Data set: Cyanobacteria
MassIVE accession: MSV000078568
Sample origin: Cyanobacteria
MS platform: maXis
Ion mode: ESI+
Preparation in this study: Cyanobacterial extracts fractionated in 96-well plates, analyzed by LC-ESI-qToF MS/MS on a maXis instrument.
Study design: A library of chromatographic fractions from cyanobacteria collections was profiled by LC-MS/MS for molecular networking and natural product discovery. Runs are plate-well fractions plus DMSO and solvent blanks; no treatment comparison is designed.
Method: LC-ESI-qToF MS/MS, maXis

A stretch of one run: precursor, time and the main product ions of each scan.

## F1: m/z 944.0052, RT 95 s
strong (>30%): 881.242 768.112 762.803 733.198 369.847 291.196 257.115 196.062

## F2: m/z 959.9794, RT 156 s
strong (>30%): 959.967
medium (5-30%): 957.961 922.028 837.832 802.382 801.221 782.203 770.723 225.079 210.114

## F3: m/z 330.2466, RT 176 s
strong (>30%): 315.166 311.167 303.143 291.227 288.067 285.092 270.029 269.228 269.081 268.119

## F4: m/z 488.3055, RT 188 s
strong (>30%): 414.271 413.262
medium (5-30%): 485.227 471.298 470.286 412.285 377.055 312.114 235.208 158.102

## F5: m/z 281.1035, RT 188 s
strong (>30%): 279.191 247.242 195.062 109.099 91.055
medium (5-30%): 230.081 219.130 217.121 196.070 123.046

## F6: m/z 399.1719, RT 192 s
strong (>30%): 353.160 321.251 315.979 299.111 271.119 224.080 223.056 207.141 153.056 144.935

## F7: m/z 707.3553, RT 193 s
strong (>30%): 705.339 614.968 609.212 606.244 605.236 524.283 511.117 493.145 437.146 187.072

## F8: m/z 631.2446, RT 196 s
strong (>30%): 631.236 529.127
medium (5-30%): 629.216 599.250 530.135 389.227 373.233 341.051 235.207 168.951

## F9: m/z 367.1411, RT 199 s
strong (>30%): 358.162 281.098
medium (5-30%): 365.149 321.209 309.036 258.227 247.098 209.022 147.119 113.009

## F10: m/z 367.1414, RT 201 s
strong (>30%): 367.137
medium (5-30%): 365.229 365.193 281.099 195.063
weak (<5%): 365.136 359.170 358.159 315.191 212.144

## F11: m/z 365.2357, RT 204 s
strong (>30%): 363.209 356.151 350.269 331.086 303.337 285.130 260.079 241.099 194.113 128.063

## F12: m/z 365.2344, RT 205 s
strong (>30%): 365.230
medium (5-30%): 363.213 363.155 326.125 299.126 291.120 235.086 230.114 183.123 101.062

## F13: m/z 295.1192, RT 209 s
strong (>30%): 280.236 260.901 233.113 224.107 217.086 211.096 210.123 209.078 173.092 143.060

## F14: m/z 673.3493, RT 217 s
strong (>30%): 673.343
medium (5-30%): 671.327 655.207 621.933 429.016 418.987 387.221 351.250 337.161 298.990

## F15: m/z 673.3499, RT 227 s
strong (>30%): 673.341
medium (5-30%): 511.288
weak (<5%): 671.327 670.835 670.323 512.289 351.253 259.204 241.196 163.059

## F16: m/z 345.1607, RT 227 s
strong (>30%): 345.156
medium (5-30%): 343.151 276.934 131.001
weak (<5%): 245.109 233.037 221.134 219.056 159.005 156.038

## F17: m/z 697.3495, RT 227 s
strong (>30%): 588.967 536.292 536.259 535.286 450.864 400.166 277.080 220.938
medium (5-30%): 318.980 207.139

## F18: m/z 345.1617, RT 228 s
strong (>30%): 293.051 265.129 264.132 228.072 221.771 182.026 175.111 157.023 152.987 101.002

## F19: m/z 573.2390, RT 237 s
strong (>30%): 557.243 451.185 451.083 351.292 349.234 345.016 309.010 308.936 299.088 270.985

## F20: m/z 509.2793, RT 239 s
strong (>30%): 502.726 467.100 420.186 418.848 415.227 401.070 393.773 311.123 211.212 119.994

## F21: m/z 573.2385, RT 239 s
strong (>30%): 573.232
medium (5-30%): 571.302 525.230 501.432 405.174 349.236 347.186 347.019 288.993 270.982

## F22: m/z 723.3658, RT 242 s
strong (>30%): 703.223 681.184 589.599 563.290 562.313 561.299 533.267 496.515 437.195 165.098

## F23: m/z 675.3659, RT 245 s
strong (>30%): 522.825 513.310 511.303 438.203 437.193 390.227 288.932 203.051 149.127 138.076

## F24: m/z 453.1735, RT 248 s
strong (>30%): 451.263 450.229 438.203 407.199 358.174 285.237 253.179 211.133 195.093 171.081

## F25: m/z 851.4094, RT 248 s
strong (>30%): 438.189 437.192
medium (5-30%): 824.582 741.998 733.651 640.770 573.228 439.199 264.970 229.122

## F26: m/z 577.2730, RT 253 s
strong (>30%): 353.268 351.251 261.225
medium (5-30%): 575.240 504.025 443.280 393.254 354.265 341.047 262.225

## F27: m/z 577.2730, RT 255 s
strong (>30%): 577.266 353.267 261.220
medium (5-30%): 575.246 574.242 351.249 335.257 262.225 243.204 230.995

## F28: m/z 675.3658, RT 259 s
strong (>30%): 675.356
medium (5-30%): 514.315 513.303
weak (<5%): 673.349 672.858 672.346 627.718 594.244 515.302 347.093

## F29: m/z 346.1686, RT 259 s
strong (>30%): 311.074 293.175 278.145 265.137 203.145 170.998 156.040 147.034 139.007 130.999

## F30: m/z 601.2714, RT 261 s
strong (>30%): 601.263 599.248
medium (5-30%): 583.259 377.267 375.251 345.030 285.219
weak (<5%): 376.251 286.230 267.212

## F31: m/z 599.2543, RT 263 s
strong (>30%): 599.247
medium (5-30%): 375.250
weak (<5%): 596.246 583.246 521.218 414.510 377.268 376.254 303.233 270.983

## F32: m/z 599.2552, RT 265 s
strong (>30%): 599.247
medium (5-30%): 579.241 377.267 345.026 270.984
weak (<5%): 597.222 596.232 462.119 375.250 343.148

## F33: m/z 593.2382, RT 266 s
strong (>30%): 593.230
medium (5-30%): 312.197 311.190 300.987 293.179 282.981 246.957
weak (<5%): 311.253 264.968 182.998

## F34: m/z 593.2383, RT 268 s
strong (>30%): 421.177 375.023 357.022 311.188 300.989 294.178 293.178 282.978 264.967
medium (5-30%): 124.994

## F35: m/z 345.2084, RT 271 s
strong (>30%): 343.185 343.126 342.275 337.150 331.738 329.036 262.917 216.105 147.078 92.066

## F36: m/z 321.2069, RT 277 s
strong (>30%): 321.203
medium (5-30%): 319.190 302.093 291.118 283.166 233.061 224.101 201.062 191.940 183.077

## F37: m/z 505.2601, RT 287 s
strong (>30%): 471.254 434.490 391.360 357.248 336.260 335.262 312.259 311.265 261.219 121.108

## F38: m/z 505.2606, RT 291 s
strong (>30%): 335.256 311.253
medium (5-30%): 448.845 442.999 403.161 370.111 347.679 261.052 247.054 109.103

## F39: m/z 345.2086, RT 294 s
strong (>30%): 343.180 323.102 300.261 275.153 273.155 223.237 221.115 177.053 156.030 131.010

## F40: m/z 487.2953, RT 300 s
strong (>30%): 484.276 459.487 455.659 447.960 432.472 429.873 312.265 299.253 176.999 162.076

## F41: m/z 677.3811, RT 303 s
strong (>30%): 631.173 579.178 515.315 503.958 421.143 385.198 365.098 267.142 257.156 145.042

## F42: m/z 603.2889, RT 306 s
strong (>30%): 601.262 377.266
medium (5-30%): 582.617 581.220 482.958 378.271 363.020 289.260 263.128 164.145

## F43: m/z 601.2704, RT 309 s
strong (>30%): 599.244 554.528 509.211 451.941 397.196 377.263 270.983 263.130 226.128 161.097

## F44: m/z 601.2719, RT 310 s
strong (>30%): 601.263
medium (5-30%): 548.262 530.531 507.283 499.148 377.262 288.994
weak (<5%): 529.784 350.788 270.987

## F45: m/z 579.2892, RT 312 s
strong (>30%): 353.266
medium (5-30%): 356.274 355.277 354.269 341.050 281.253 263.245 245.225 231.993 230.990

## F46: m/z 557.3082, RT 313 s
strong (>30%): 331.283 313.273
medium (5-30%): 539.292 465.259 332.289 314.277 240.237 239.237 193.014 137.130

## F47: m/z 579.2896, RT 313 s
strong (>30%): 353.265
medium (5-30%): 561.267 355.274 354.267 341.050 249.006 230.991 212.979
weak (<5%): 500.328 95.085

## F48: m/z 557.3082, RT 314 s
strong (>30%): 331.283 314.278 313.272 239.237
medium (5-30%): 539.288 332.287 316.287 258.262 258.239 240.242

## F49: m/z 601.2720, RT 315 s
strong (>30%): 599.249 581.265 527.222 479.225 345.025 288.995 270.984
medium (5-30%): 291.121 269.098 265.019

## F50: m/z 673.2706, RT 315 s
strong (>30%): 613.248 602.268 601.265 585.503 516.328 335.185 300.993 292.928 264.966 246.971

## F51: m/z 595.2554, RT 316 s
strong (>30%): 592.275 512.319 371.241 369.235 313.203 300.982 282.975 264.966 246.959 224.970

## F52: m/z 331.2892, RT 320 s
strong (>30%): 313.273 239.236
medium (5-30%): 314.278 246.160 240.240 205.084 151.148 137.130 123.118 109.101

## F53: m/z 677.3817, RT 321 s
strong (>30%): 516.323 515.317
medium (5-30%): 675.368 674.366 668.404 601.261 517.326 421.145 347.165 313.272

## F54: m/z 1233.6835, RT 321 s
strong (>30%): 678.373 677.370
medium (5-30%): 679.379
weak (<5%): 1126.576 906.387 799.166 677.164 600.489 579.272 314.089

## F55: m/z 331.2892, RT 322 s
strong (>30%): 313.274 239.237
medium (5-30%): 314.277 257.247 240.242 221.225 151.140 128.115 123.116 109.101

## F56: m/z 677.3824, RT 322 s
strong (>30%): 515.319
medium (5-30%): 675.341 674.864 674.361 601.254 588.247 517.323 516.322 347.165 266.148

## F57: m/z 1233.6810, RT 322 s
strong (>30%): 677.372
medium (5-30%): 763.595 680.415 679.374 678.373 664.935 642.267 602.286 601.257 239.227

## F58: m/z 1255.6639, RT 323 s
strong (>30%): 677.376
medium (5-30%): 1255.645 1251.629 679.367 678.376 602.258 601.258 595.224 517.302 231.094

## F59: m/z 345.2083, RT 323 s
strong (>30%): 345.204 338.167 329.209 325.256 293.052 266.142 228.067 221.128 155.032
medium (5-30%): 195.110

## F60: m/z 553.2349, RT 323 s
strong (>30%): 331.284 313.273 239.236
medium (5-30%): 332.291 257.246
weak (<5%): 539.287 465.255 313.363 265.967 209.078

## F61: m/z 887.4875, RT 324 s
strong (>30%): 602.269 601.259
medium (5-30%): 885.895 725.458 603.264 595.245 579.275 447.156 353.270 289.000

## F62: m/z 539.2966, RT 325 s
strong (>30%): 539.289
medium (5-30%): 507.996 498.485 489.493 482.193 355.306 313.271 239.242 238.787 192.056

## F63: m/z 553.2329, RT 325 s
strong (>30%): 331.284 313.273 239.236
medium (5-30%): 553.227 295.114 257.246
weak (<5%): 539.286 332.285 209.010 127.041

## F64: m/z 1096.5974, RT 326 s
strong (>30%): 539.286
medium (5-30%): 810.820 601.256 541.285 540.290 423.115 313.270 239.235 174.033 127.043

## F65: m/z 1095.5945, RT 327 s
strong (>30%): 539.287
medium (5-30%): 1020.000 602.273 601.254 542.299 541.283 540.294 313.274 239.236 209.013

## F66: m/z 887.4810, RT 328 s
strong (>30%): 602.263 601.261
medium (5-30%): 603.262 599.230 597.265 596.247 595.248 579.287 353.263 269.091

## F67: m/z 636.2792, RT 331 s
strong (>30%): 596.247 595.245
medium (5-30%): 613.254 601.252 597.242 300.989 282.977 264.970 246.960 228.946

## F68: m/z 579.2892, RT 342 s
strong (>30%): 579.281 353.267
medium (5-30%): 357.299 354.274 339.287 247.249
weak (<5%): 265.250 249.000 146.974 115.037

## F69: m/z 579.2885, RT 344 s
strong (>30%): 579.280 353.266
medium (5-30%): 561.271 357.302 355.267 354.269 341.050 339.286 249.001
weak (<5%): 265.254

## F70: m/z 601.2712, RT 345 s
strong (>30%): 585.480 537.020 357.301 349.043 270.984 268.899 249.151 226.958 223.110 213.032

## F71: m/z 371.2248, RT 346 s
strong (>30%): 371.220
medium (5-30%): 369.219 368.272 367.428 326.161 288.946 258.281 257.174 217.154 172.987

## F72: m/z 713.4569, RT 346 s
strong (>30%): 626.308 601.277 559.311 437.204 365.230 362.235 347.222 309.139 201.125 119.050

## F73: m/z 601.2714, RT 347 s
strong (>30%): 601.264
medium (5-30%): 596.244 523.249 379.285 309.206 301.910 288.993 270.983 234.949 228.978

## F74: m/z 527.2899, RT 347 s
strong (>30%): 527.284 437.205 198.974
medium (5-30%): 524.247 495.983 438.207 359.094 216.987 175.040 165.021

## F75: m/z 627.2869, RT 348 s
strong (>30%): 627.282 625.394
medium (5-30%): 625.247 591.244 584.291 581.266 347.242 345.032 288.915 155.067

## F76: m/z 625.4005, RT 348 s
strong (>30%): 625.392
medium (5-30%): 623.274 622.257 272.915 264.965 248.122
weak (<5%): 557.715 319.207 288.995 136.930

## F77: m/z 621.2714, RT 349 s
strong (>30%): 615.792 540.342 509.316 339.222 322.219 321.210 282.970 264.970 182.991 180.951

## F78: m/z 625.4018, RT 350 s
strong (>30%): 623.264 622.263 621.250 539.217 429.720 419.513 418.873 375.244 309.125 156.074

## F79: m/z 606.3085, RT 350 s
strong (>30%): 379.280
medium (5-30%): 603.265 602.262 587.284 559.782 537.324 380.284 284.178 252.986 214.988

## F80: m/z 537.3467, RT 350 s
strong (>30%): 537.339
medium (5-30%): 450.724 425.232 334.255 218.072 189.023 171.061 156.072 136.061
weak (<5%): 226.940

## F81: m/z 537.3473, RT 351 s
strong (>30%): 535.287 498.478 483.186 460.217 454.692 420.684 259.107 212.925 186.082 171.061

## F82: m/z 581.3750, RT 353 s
strong (>30%): 581.368
medium (5-30%): 579.279 358.301 357.301 353.265 339.285 265.255
weak (<5%): 578.415 341.044 135.115

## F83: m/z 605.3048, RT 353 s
strong (>30%): 605.299 379.283
medium (5-30%): 603.267 602.270 587.285 523.229 380.284 341.042 280.123 250.967

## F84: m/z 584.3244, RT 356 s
strong (>30%): 581.367 357.299 339.289 265.253
medium (5-30%): 359.301 358.305 340.293 283.262 247.242 109.102

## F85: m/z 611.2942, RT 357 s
strong (>30%): 611.287
medium (5-30%): 568.299 567.294 566.297 539.257 538.254 480.239 479.240 465.222 452.215

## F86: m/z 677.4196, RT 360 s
strong (>30%): 673.446 611.789 606.297 601.259 513.362 471.411 381.283 325.019 264.967 173.042

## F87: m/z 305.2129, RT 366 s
strong (>30%): 303.191 271.126 262.125
medium (5-30%): 303.225 279.111 275.208 265.096 220.956 136.930 105.018

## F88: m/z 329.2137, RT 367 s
strong (>30%): 327.198 312.258 281.096 278.227 272.156 231.148 179.065 153.129 135.121 119.095

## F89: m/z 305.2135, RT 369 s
strong (>30%): 303.193 300.977 284.235 271.125 262.949 262.116 229.200 196.109 137.070 110.074

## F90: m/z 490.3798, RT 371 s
strong (>30%): 490.374
medium (5-30%): 475.277 472.363 339.288 313.270 254.158 252.142 194.999 155.008 118.087

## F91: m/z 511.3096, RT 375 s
strong (>30%): 340.293 339.288
medium (5-30%): 509.247 493.289 476.290 475.284 419.260 341.298 265.254 155.011

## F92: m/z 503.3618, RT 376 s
strong (>30%): 503.358
medium (5-30%): 437.187 406.870 399.127 386.680 374.169 328.298 305.207 277.186 122.054

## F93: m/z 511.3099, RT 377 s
strong (>30%): 340.290 339.287
medium (5-30%): 493.298 475.284 357.086 352.774 341.314 319.886 189.083 108.087

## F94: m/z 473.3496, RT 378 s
strong (>30%): 473.345
medium (5-30%): 471.238 453.072 440.531 389.248 299.300 230.149 207.127 177.066 98.983

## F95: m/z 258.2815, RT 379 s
strong (>30%): 258.279
medium (5-30%): 256.296 229.122 225.187 219.100 216.930 211.209 196.056 146.042 84.957

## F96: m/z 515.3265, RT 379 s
strong (>30%): 497.199 436.830 434.370 389.159 341.273 340.294 252.147 216.995 162.080 135.127

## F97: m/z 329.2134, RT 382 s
strong (>30%): 313.273 239.238
medium (5-30%): 327.175 286.094 275.254 257.891 250.186 221.236 197.139 155.116

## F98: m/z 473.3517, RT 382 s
strong (>30%): 473.345
medium (5-30%): 471.308 453.305 449.245 383.284 368.853 299.265 255.219 207.141 205.918

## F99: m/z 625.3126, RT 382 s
strong (>30%): 623.313 582.310 581.312 580.283 554.292 552.263 551.250 538.263 524.234 466.217

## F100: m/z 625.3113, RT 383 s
strong (>30%): 625.302
medium (5-30%): 623.279 581.312 579.297 539.258 538.255 508.282 494.266 465.229 329.208

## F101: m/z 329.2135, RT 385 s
strong (>30%): 327.191 313.274 257.252 239.238
medium (5-30%): 327.145 325.808 289.219 240.241 185.000 121.064

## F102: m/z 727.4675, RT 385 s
strong (>30%): 727.459
medium (5-30%): 725.308 628.760 552.730 481.677 467.178 456.403 426.249 396.233 230.936

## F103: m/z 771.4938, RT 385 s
strong (>30%): 771.487
medium (5-30%): 646.713 638.751 634.773 594.553 503.292 452.275 381.181 353.275 308.121

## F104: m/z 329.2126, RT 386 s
strong (>30%): 327.193 313.273
medium (5-30%): 327.263 301.184 290.969 285.976 260.097 241.162 189.118 151.151

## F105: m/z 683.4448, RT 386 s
strong (>30%): 593.811 589.053 411.104 389.287 379.113 335.183 328.299 188.028 163.061 141.055

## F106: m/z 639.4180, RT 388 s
strong (>30%): 555.185 519.200 517.216 371.218 361.202 345.203 317.215 284.047 154.940 140.062

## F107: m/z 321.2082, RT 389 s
strong (>30%): 220.143
medium (5-30%): 262.147 261.153 252.135 234.155 222.116 221.145 221.115 155.061 107.088

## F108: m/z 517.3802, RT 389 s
strong (>30%): 515.795 515.320 349.121 300.107 252.138 235.133
medium (5-30%): 353.361 332.917 149.129 118.085

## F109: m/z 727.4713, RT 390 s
strong (>30%): 725.295 658.044 453.152 430.277 389.244 353.227 313.306 295.117 226.904 133.086

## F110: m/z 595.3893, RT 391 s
strong (>30%): 530.283 475.215 447.244 437.241 387.028 321.209 297.245 243.118 207.204 200.101

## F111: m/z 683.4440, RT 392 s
strong (>30%): 679.492 676.806 597.326 585.744 385.227 311.112 292.243 184.113 183.096 111.043

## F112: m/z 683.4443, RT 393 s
strong (>30%): 683.435
weak (<5%): 677.930 662.214 644.225 541.204 515.090 511.762 505.818 373.223 158.967

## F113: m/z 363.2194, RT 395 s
strong (>30%): 361.234 361.203 343.236 329.902 314.873 298.355 261.065 227.057 181.036 163.033

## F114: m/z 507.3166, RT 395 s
strong (>30%): 507.311
medium (5-30%): 452.204 415.254 339.285 324.093 313.265 293.132 243.123 230.111 151.075

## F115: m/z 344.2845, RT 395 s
strong (>30%): 326.266
medium (5-30%): 342.216 327.269 300.111 299.115 278.180 259.130 251.236 247.129 111.117

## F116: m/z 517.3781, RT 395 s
strong (>30%): 517.371
medium (5-30%): 515.314 507.220 475.204 465.741 323.162 237.144 227.135 209.105 147.036

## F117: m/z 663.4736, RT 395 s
strong (>30%): 363.215
medium (5-30%): 661.439 539.191 450.293 414.306 394.204 366.265 364.218 345.202 131.085

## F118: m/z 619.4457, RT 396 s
strong (>30%): 617.413 560.672 322.204 311.723 291.232 287.192 280.163 247.205 177.105 133.084
